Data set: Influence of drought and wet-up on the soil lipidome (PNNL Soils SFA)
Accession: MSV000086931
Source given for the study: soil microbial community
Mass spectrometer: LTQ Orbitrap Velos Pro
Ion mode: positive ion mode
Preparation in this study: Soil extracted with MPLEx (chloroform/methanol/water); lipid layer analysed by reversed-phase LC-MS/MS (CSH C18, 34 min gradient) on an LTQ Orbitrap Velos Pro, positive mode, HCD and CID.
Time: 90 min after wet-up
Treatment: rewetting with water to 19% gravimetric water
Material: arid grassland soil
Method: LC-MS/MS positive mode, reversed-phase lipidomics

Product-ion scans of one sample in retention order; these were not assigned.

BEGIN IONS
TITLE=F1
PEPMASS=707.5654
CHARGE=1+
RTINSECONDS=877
594.4860 100
689.6171 22
576.4850 13
245.1390 11
463.4318 8
358.2560 7
688.7335 7
679.5523 5
566.3996 3
671.6012 3
END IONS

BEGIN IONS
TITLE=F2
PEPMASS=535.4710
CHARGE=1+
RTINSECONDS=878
467.3465 100
517.4664 34
299.2447 25
399.2256 12
411.2585 12
343.1770 11
341.2291 8
237.1744 6
465.4158 5
285.2853 4
END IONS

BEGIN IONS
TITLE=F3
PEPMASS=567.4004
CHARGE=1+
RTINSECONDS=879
549.4944 100
499.3367 94
427.2994 87
511.3430 79
548.5313 61
363.2040 48
295.1145 21
498.5404 18
426.3160 12
307.1400 10
END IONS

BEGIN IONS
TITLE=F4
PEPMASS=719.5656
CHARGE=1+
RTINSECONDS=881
606.5194 100
701.5906 29
588.4465 22
245.1370 20
358.2525 16
475.3844 15
605.9025 11
700.6501 7
227.1514 4
691.5399 3
END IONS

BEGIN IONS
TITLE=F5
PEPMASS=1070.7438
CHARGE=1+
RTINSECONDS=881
661.4152 100
643.3802 44
1052.8138 31
592.4292 5
625.4418 4
905.7099 4
647.4489 3
887.7263 3
679.5551 2
1026.8663 2
END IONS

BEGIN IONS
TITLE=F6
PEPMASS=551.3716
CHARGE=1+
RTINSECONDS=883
483.3692 100
533.4908 76
495.3030 73
425.2989 50
532.6685 28
347.2067 25
482.5731 11
427.3094 10
415.3116 7
515.4951 6
END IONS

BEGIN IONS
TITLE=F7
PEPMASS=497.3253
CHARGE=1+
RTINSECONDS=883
441.2294 100
479.3851 26
293.0690 9
373.2426 4
423.2871 3
461.2922 3
480.4147 3
429.2492 2
478.6803 2
238.9910 2
END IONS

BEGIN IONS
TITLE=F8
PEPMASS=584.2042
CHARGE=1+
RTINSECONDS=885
237.0787 100
239.0757 56
238.0794 33
313.0946 6
311.0973 5
312.0978 3
163.0599 2
357.0674 1
END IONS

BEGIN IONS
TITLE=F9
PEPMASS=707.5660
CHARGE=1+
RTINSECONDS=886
463.3879 100
435.3935 93
245.1854 51
199.1801 36
227.1750 16
132.1015 10
350.3043 10
200.1638 8
481.3986 7
480.4153 6
END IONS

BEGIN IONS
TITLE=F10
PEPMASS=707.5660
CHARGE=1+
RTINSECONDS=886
594.4776 100
245.1728 15
576.5153 13
689.6105 10
463.3849 9
358.2625 9
679.5480 3
227.1144 3
481.3831 3
566.4926 2
END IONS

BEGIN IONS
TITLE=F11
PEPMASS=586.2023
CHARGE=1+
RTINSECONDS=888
239.0755 100
237.0786 70
238.0792 44
240.0765 23
241.0718 18
313.0942 8
314.0952 3
315.0911 3
311.0975 3
312.0979 2
END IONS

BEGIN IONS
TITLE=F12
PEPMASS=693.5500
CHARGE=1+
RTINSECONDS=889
580.5049 100
594.4399 52
675.5941 42
562.4393 17
674.8199 16
231.1188 15
463.3951 13
344.3233 11
579.8551 11
576.5332 8
END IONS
